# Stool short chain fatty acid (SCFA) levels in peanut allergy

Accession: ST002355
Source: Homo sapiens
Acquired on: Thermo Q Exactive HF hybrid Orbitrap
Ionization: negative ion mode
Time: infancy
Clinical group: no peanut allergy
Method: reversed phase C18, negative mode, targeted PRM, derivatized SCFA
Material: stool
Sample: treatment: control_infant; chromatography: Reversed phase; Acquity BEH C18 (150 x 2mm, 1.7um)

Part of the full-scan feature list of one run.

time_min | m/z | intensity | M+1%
7.34 | 184.889 | 5.0e3 | -
7.34 | 236.936 | 5.0e3 | -
7.34 | 331.139 | 4.9e3 | -
7.35 | 311.096 | 5.9e3 | -
7.35 | 181.931 | 5.7e3 | -
7.35 | 153.932 | 4.8e3 | -
7.35 | 193.932 | 5.1e3 | -
7.36 | 235.862 | 8.6e3 | -
7.36 | 397.130 | 8.4e3 | -
7.36 | 171.831 | 5.3e3 | -
7.36 | 488.829 | 7.1e3 | -
7.36 | 300.074 | 6.8e3 | -
7.36 | 273.923 | 5.6e3 | -
7.36 | 168.919 | 5.4e3 | -
7.37 | 239.935 | 4.8e3 | -
7.38 | 257.819 | 8.4e3 | -
7.38 | 171.019 | 5.0e3 | -
7.38 | 204.902 | 4.9e3 | -
7.38 | 244.985 | 1.7e4 | -
7.38 | 160.841 | 7.5e3 | -
7.38 | 290.042 | 7.1e3 | -
7.38 | 418.959 | 6.3e3 | -
7.38 | 187.014 | 5.8e3 | -
7.38 | 385.939 | 5.5e3 | -
7.39 | 266.910 | 6.1e3 | -
7.39 | 263.889 | 6.8e3 | -
7.39 | 358.861 | 6.7e3 | -
7.39 | 392.870 | 6.0e3 | -
7.39 | 462.880 | 5.3e3 | -
7.39 | 187.061 | 5.0e3 | -
7.40 | 387.115 | 5.4e3 | -
7.40 | 334.068 | 4.8e3 | -
7.40 | 250.047 | 7.2e3 | -
7.40 | 316.875 | 5.7e3 | -
7.40 | 222.899 | 5.1e3 | -
7.41 | 171.831 | 7.0e3 | -
7.41 | 285.117 | 6.7e3 | -
7.41 | 300.099 | 5.9e3 | -
7.41 | 261.892 | 8.1e3 | -
7.41 | 360.858 | 4.9e3 | -
7.42 | 265.851 | 1.3e4 | -
7.42 | 222.886 | 9.1e3 | -
7.42 | 245.139 | 8.8e3 | -
7.42 | 181.016 | 8.3e3 | -
7.42 | 367.072 | 6.2e3 | -
7.42 | 405.877 | 4.8e3 | -
7.43 | 433.837 | 5.2e3 | -
7.43 | 180.930 | 6.9e3 | -
7.43 | 345.902 | 5.2e3 | -
7.43 | 204.956 | 5.1e3 | -
7.44 | 216.928 | 5.2e3 | -
7.44 | 309.857 | 7.4e3 | -
7.45 | 318.875 | 7.5e3 | -
7.45 | 293.126 | 4.8e3 | -
7.45 | 174.997 | 1.4e4 | -
7.45 | 235.991 | 9.0e3 | -
7.45 | 187.061 | 5.0e3 | -
7.45 | 319.889 | 4.9e3 | -
7.46 | 202.918 | 5.4e3 | -
7.46 | 340.022 | 1.3e4 | -
7.46 | 242.874 | 6.3e3 | -
7.46 | 444.891 | 5.5e3 | -
7.46 | 157.086 | 5.3e3 | -
7.47 | 274.031 | 1.2e4 | -
7.47 | 310.105 | 7.0e3 | -
7.47 | 286.912 | 5.7e3 | -
7.47 | 185.042 | 5.6e3 | -
7.47 | 153.932 | 4.9e3 | -
7.48 | 202.960 | 4.9e3 | -
7.48 | 356.831 | 7.2e3 | -
7.49 | 234.934 | 4.9e3 | -
7.49 | 170.870 | 4.9e3 | -
7.49 | 210.052 | 2.6e4 | -
7.49 | 293.885 | 1.5e4 | -
7.49 | 210.949 | 6.7e3 | -
7.50 | 178.025 | 1.0e4 | -
7.50 | 216.898 | 4.9e3 | -
7.50 | 181.931 | 4.9e3 | -
7.50 | 245.103 | 6.7e3 | -
7.50 | 351.131 | 4.9e3 | -
7.50 | 365.161 | 8.1e3 | -
7.51 | 169.833 | 1.6e4 | -
7.51 | 255.822 | 8.9e3 | -
7.51 | 468.897 | 6.7e3 | -
7.52 | 417.925 | 6.7e3 | -
7.52 | 354.095 | 6.3e3 | -
7.52 | 324.859 | 5.2e3 | -
7.53 | 190.947 | 5.8e3 | -
7.53 | 345.902 | 4.9e3 | -
7.54 | 171.831 | 5.2e3 | -
7.54 | 174.997 | 1.4e4 | -
7.54 | 181.016 | 7.8e3 | -
7.54 | 313.112 | 6.9e3 | -
7.54 | 230.766 | 6.6e3 | -
7.54 | 389.180 | 6.2e3 | -
7.54 | 315.864 | 5.9e3 | -
7.54 | 180.812 | 5.5e3 | -
7.54 | 283.947 | 5.1e3 | -
7.55 | 267.848 | 1.0e4 | -
7.55 | 235.991 | 8.9e3 | -
7.55 | 294.885 | 7.7e3 | -
7.55 | 160.935 | 6.7e3 | -
7.55 | 243.956 | 6.2e3 | -
7.55 | 385.939 | 5.7e3 | -
7.55 | 393.172 | 5.7e3 | -
7.55 | 176.922 | 5.1e3 | -
7.55 | 189.076 | 4.9e3 | -
7.55 | 287.081 | 6.8e3 | -
7.55 | 285.080 | 5.4e3 | -
7.55 | 384.885 | 5.2e3 | -
7.55 | 362.903 | 5.0e3 | -
7.56 | 332.089 | 1.0e4 | -
7.56 | 283.101 | 9.0e3 | -
7.56 | 168.948 | 6.6e3 | -
7.56 | 432.866 | 5.8e3 | -
7.56 | 400.077 | 1.1e4 | -
7.56 | 235.863 | 8.9e3 | -
7.56 | 477.012 | 7.0e3 | -
7.56 | 234.761 | 6.1e3 | -
7.56 | 174.914 | 1.3e4 | -
7.56 | 382.974 | 1.2e4 | -
7.56 | 384.972 | 9.4e3 | -
7.56 | 422.059 | 8.6e3 | -
7.56 | 226.900 | 6.1e3 | -
7.56 | 180.923 | 5.8e3 | -
7.56 | 344.042 | 5.5e3 | -
7.57 | 180.812 | 5.6e3 | -
7.57 | 216.928 | 5.0e3 | -
7.57 | 239.935 | 5.3e3 | -
7.58 | 263.890 | 5.4e3 | -
7.58 | 385.880 | 4.8e3 | -
7.58 | 205.011 | 6.6e3 | -
7.58 | 244.897 | 5.0e3 | -
7.59 | 180.930 | 8.5e3 | -
7.59 | 311.096 | 4.8e3 | -
7.59 | 208.036 | 1.8e4 | -
7.59 | 436.877 | 1.5e4 | -
7.59 | 259.119 | 1.5e4 | -
7.59 | 387.876 | 5.7e3 | -
7.59 | 385.133 | 4.9e3 | -
7.60 | 192.066 | 5.1e3 | -
7.60 | 259.014 | 5.0e3 | -
7.60 | 344.162 | 4.8e3 | -
7.61 | 367.072 | 9.6e3 | -
7.61 | 285.080 | 6.5e3 | -
7.61 | 204.966 | 5.3e3 | -
7.61 | 396.882 | 4.8e3 | -
7.61 | 171.831 | 7.4e3 | -
7.61 | 168.948 | 5.5e3 | -
7.61 | 322.068 | 6.6e3 | -
7.61 | 202.918 | 5.6e3 | -
7.61 | 360.858 | 5.5e3 | -
7.62 | 180.930 | 7.6e3 | -
7.62 | 170.832 | 7.2e3 | -
7.62 | 327.974 | 1.2e4 | -
7.63 | 181.016 | 8.4e3 | -
7.63 | 160.915 | 7.4e3 | -
7.63 | 463.896 | 6.0e3 | -
7.63 | 273.918 | 1.2e4 | -
7.63 | 179.902 | 6.3e3 | -
7.63 | 160.982 | 4.9e3 | -
7.64 | 314.874 | 9.5e3 | -
7.64 | 187.888 | 5.4e3 | -
7.64 | 174.996 | 1.4e4 | -
7.64 | 487.083 | 8.8e3 | -
7.64 | 371.154 | 5.1e3 | -
7.64 | 236.936 | 4.8e3 | -
7.65 | 235.990 | 1.0e4 | -
7.65 | 221.903 | 7.6e3 | -
7.65 | 224.883 | 7.3e3 | -
7.65 | 292.987 | 7.3e3 | -
7.65 | 389.892 | 5.6e3 | -
7.65 | 157.086 | 5.2e3 | -
7.65 | 241.108 | 5.0e3 | -
7.65 | 154.946 | 5.0e3 | -
7.66 | 240.045 | 1.3e4 | -
7.66 | 345.864 | 5.6e3 | -
7.66 | 316.875 | 5.4e3 | -
7.66 | 219.950 | 5.4e3 | -
7.66 | 295.882 | 5.6e3 | -
7.67 | 228.994 | 1.3e4 | -
7.67 | 159.893 | 7.6e3 | -
7.67 | 168.948 | 5.9e3 | -
7.68 | 215.926 | 5.7e3 | -
7.68 | 364.878 | 7.6e3 | -
7.68 | 444.028 | 7.2e3 | -
7.68 | 201.076 | 5.9e3 | -
7.69 | 376.040 | 1.6e4 | -
7.69 | 346.026 | 1.2e4 | -
7.70 | 248.031 | 2.2e4 | -
7.71 | 289.093 | 1.1e4 | -
7.71 | 365.889 | 6.8e3 | -
7.71 | 337.079 | 6.6e3 | -
7.71 | 160.914 | 7.8e3 | -
7.71 | 171.831 | 6.2e3 | -
7.72 | 236.096 | 5.4e3 | -
7.72 | 153.932 | 5.1e3 | -
7.73 | 168.919 | 6.3e3 | -
7.73 | 196.894 | 5.1e3 | -
7.73 | 345.864 | 4.8e3 | -
7.73 | 339.127 | 6.3e3 | -
7.74 | 367.072 | 2.0e4 | -
7.74 | 182.988 | 1.4e4 | -
7.74 | 171.831 | 6.8e3 | -
7.74 | 385.880 | 5.6e3 | -
7.75 | 171.102 | 1.2e4 | -
7.75 | 362.903 | 5.4e3 | -
7.76 | 438.874 | 7.4e3 | -
7.76 | 287.045 | 7.2e3 | -
7.76 | 241.039 | 5.6e3 | -
7.76 | 311.150 | 7.6e3 | -
7.76 | 316.094 | 7.2e3 | -
7.76 | 385.064 | 4.9e3 | -
7.77 | 322.068 | 2.1e4 | -
7.77 | 222.052 | 1.0e4 | -
7.77 | 242.875 | 6.7e3 | -
7.77 | 288.901 | 6.1e3 | -
7.77 | 343.894 | 5.9e3 | -
7.77 | 193.932 | 5.7e3 | -
7.77 | 389.892 | 4.8e3 | -
7.78 | 256.049 | 4.9e3 | -
7.78 | 316.875 | 4.9e3 | -
7.78 | 433.837 | 5.5e3 | -
7.78 | 291.865 | 5.0e3 | -
7.78 | 297.080 | 1.4e4 | -
7.78 | 283.069 | 6.9e3 | -
7.79 | 179.034 | 8.3e3 | -
7.79 | 171.831 | 6.5e3 | -
7.79 | 189.113 | 7.0e3 | -
7.79 | 365.889 | 5.8e3 | -
7.79 | 227.129 | 5.0e3 | -
7.80 | 168.029 | 9.3e3 | -
7.80 | 387.115 | 5.0e3 | -
7.80 | 390.902 | 6.0e3 | -
7.80 | 241.108 | 5.2e3 | -
7.81 | 459.139 | 9.1e3 | -
7.81 | 193.050 | 6.2e3 | -
7.81 | 324.047 | 5.0e3 | -
7.81 | 159.886 | 5.0e3 | -
7.81 | 153.932 | 4.9e3 | -
7.81 | 252.883 | 4.8e3 | -
7.81 | 226.900 | 5.6e3 | -
7.81 | 389.892 | 5.5e3 | -
7.81 | 355.159 | 5.2e3 | -
7.81 | 345.902 | 4.8e3 | -
7.82 | 174.914 | 1.4e4 | -
7.82 | 235.862 | 9.1e3 | -
7.82 | 416.183 | 7.8e3 | -
7.83 | 344.126 | 6.0e3 | -
7.83 | 207.918 | 5.4e3 | -
7.83 | 234.934 | 5.4e3 | -
7.84 | 257.140 | 1.0e4 | -
7.84 | 239.935 | 5.1e3 | -
7.84 | 201.076 | 4.8e3 | -
7.84 | 329.107 | 1.5e4 | -
7.84 | 307.028 | 7.0e3 | -
7.84 | 345.864 | 5.4e3 | -
7.85 | 185.968 | 7.9e3 | -
7.85 | 284.071 | 1.4e4 | -
7.85 | 174.996 | 1.3e4 | -
7.85 | 235.990 | 8.7e3 | -
7.85 | 236.936 | 5.5e3 | -
7.85 | 444.891 | 5.3e3 | -
7.86 | 163.897 | 2.1e4 | -
7.86 | 181.016 | 8.0e3 | -
7.86 | 204.956 | 5.6e3 | -
7.86 | 219.845 | 4.9e3 | -
7.87 | 296.089 | 8.1e3 | -
7.88 | 171.831 | 6.9e3 | -
7.89 | 341.143 | 2.1e4 | 20
7.89 | 273.135 | 5.4e3 | -
7.89 | 184.895 | 4.9e3 | -
7.89 | 219.950 | 6.0e3 | -
7.89 | 167.836 | 1.9e4 | -
7.90 | 358.141 | 6.4e3 | -
7.90 | 339.127 | 7.8e3 | -
7.90 | 179.980 | 5.8e3 | -
7.90 | 153.932 | 4.9e3 | -
7.91 | 280.094 | 1.3e4 | -
7.91 | 395.115 | 5.0e3 | -
7.92 | 298.130 | 8.2e3 | -
7.92 | 217.108 | 5.1e3 | -
7.93 | 293.089 | 5.8e3 | -
7.93 | 187.888 | 5.2e3 | -
7.93 | 223.095 | 2.1e4 | -
7.93 | 247.084 | 8.3e3 | -
7.93 | 345.155 | 5.5e3 | -
7.93 | 189.076 | 5.1e3 | -
7.94 | 326.188 | 1.5e4 | -
7.94 | 365.889 | 7.5e3 | -
7.94 | 291.083 | 6.4e3 | -
7.94 | 242.875 | 7.5e3 | -
7.94 | 314.924 | 5.1e3 | -
7.95 | 271.119 | 5.0e3 | -
7.95 | 202.116 | 1.5e4 | -
7.95 | 328.131 | 7.8e3 | -
7.95 | 309.153 | 5.1e3 | -
7.96 | 185.042 | 5.2e3 | -
7.96 | 263.889 | 4.9e3 | -
7.96 | 230.766 | 4.8e3 | -
7.96 | 328.948 | 6.3e3 | -
7.96 | 197.081 | 6.2e3 | -
7.97 | 175.993 | 1.7e4 | -
7.97 | 184.024 | 1.6e4 | -
7.97 | 266.948 | 9.2e3 | -
7.97 | 169.050 | 5.7e3 | -
7.97 | 392.870 | 4.8e3 | -
7.97 | 206.007 | 1.8e4 | -
7.97 | 201.015 | 7.7e3 | -
7.97 | 237.945 | 5.5e3 | -
7.97 | 237.924 | 5.2e3 | -
7.97 | 327.860 | 4.9e3 | -
7.98 | 322.068 | 1.5e4 | -
7.98 | 360.858 | 5.0e3 | -
7.98 | 386.863 | 4.8e3 | -
7.98 | 223.091 | 8.8e3 | -
7.98 | 325.166 | 7.7e3 | -
7.98 | 310.887 | 5.3e3 | -
7.98 | 193.932 | 5.2e3 | -
7.98 | 255.124 | 5.1e3 | -
7.98 | 185.915 | 1.0e4 | -
7.98 | 368.074 | 9.9e3 | -
7.98 | 379.156 | 9.3e3 | -
7.98 | 308.890 | 8.3e3 | -
7.98 | 468.897 | 7.0e3 | -
7.98 | 179.902 | 6.0e3 | -
7.99 | 266.115 | 5.3e3 | -
7.99 | 325.112 | 1.1e4 | -
7.99 | 299.150 | 7.3e3 | -
7.99 | 187.888 | 5.4e3 | -
8.00 | 229.071 | 7.2e3 | -
8.00 | 358.861 | 6.0e3 | -
8.00 | 171.831 | 5.9e3 | -
8.01 | 299.096 | 1.5e4 | -
8.01 | 365.141 | 1.1e4 | -
8.01 | 290.874 | 7.4e3 | -
8.01 | 242.875 | 7.3e3 | -
8.01 | 207.051 | 5.4e3 | -
8.01 | 185.081 | 1.5e4 | -
8.02 | 170.832 | 6.1e3 | -
8.02 | 387.876 | 5.6e3 | -
8.03 | 261.851 | 1.5e4 | -
8.03 | 235.861 | 9.0e3 | -
8.03 | 344.126 | 5.9e3 | -
8.03 | 387.115 | 4.9e3 | -
8.03 | 323.079 | 1.8e4 | -
8.03 | 229.131 | 1.1e4 | -
8.03 | 417.925 | 5.5e3 | -
8.04 | 189.921 | 7.0e3 | -
8.04 | 390.875 | 6.0e3 | -
8.04 | 236.936 | 4.9e3 | -
8.04 | 234.761 | 5.4e3 | -
8.05 | 360.120 | 1.2e4 | -
8.05 | 393.172 | 8.5e3 | -
8.05 | 292.871 | 6.6e3 | -
8.05 | 442.894 | 1.8e4 | -
8.05 | 159.102 | 1.4e4 | -
8.05 | 250.887 | 1.3e4 | -
8.05 | 429.860 | 1.0e4 | -
8.05 | 181.016 | 7.2e3 | -
8.06 | 230.766 | 1.0e4 | -
8.06 | 213.113 | 7.7e3 | -
8.07 | 174.914 | 1.6e4 | -
8.07 | 361.998 | 1.5e4 | -
8.07 | 320.891 | 1.1e4 | -
8.07 | 286.908 | 2.0e4 | -
8.07 | 296.890 | 1.9e4 | -
8.07 | 400.014 | 1.8e4 | -
8.07 | 319.000 | 1.8e4 | -
8.07 | 263.006 | 1.6e4 | -
8.08 | 427.988 | 2.3e4 | -
8.09 | 199.899 | 2.1e4 | -
8.09 | 401.926 | 1.8e4 | -
8.09 | 341.155 | 1.8e4 | -
8.09 | 150.946 | 1.5e4 | -
8.09 | 225.573 | 1.3e4 | -
8.10 | 182.101 | 2.5e4 | -
8.10 | 305.034 | 2.5e4 | -
8.10 | 436.022 | 2.3e4 | -
8.10 | 361.082 | 2.1e4 | -
8.10 | 317.951 | 1.7e4 | -
8.10 | 313.123 | 1.7e4 | -
8.10 | 333.898 | 1.6e4 | -
8.10 | 152.046 | 1.1e4 | -
8.10 | 289.100 | 2.2e4 | -
8.10 | 220.913 | 2.2e4 | -
8.10 | 259.069 | 1.8e4 | -
8.10 | 211.128 | 1.7e4 | -
8.10 | 401.028 | 1.5e4 | -
8.10 | 325.032 | 1.4e4 | -
8.10 | 357.186 | 1.4e4 | -
8.10 | 198.922 | 1.3e4 | -
8.11 | 301.123 | 2.3e4 | -
8.11 | 196.943 | 2.2e4 | -
8.11 | 396.891 | 2.0e4 | -
8.11 | 330.899 | 1.6e4 | -
8.11 | 262.075 | 1.4e4 | -
8.11 | 187.934 | 1.2e4 | -
8.11 | 395.909 | 1.7e4 | -
8.11 | 181.917 | 1.6e4 | -
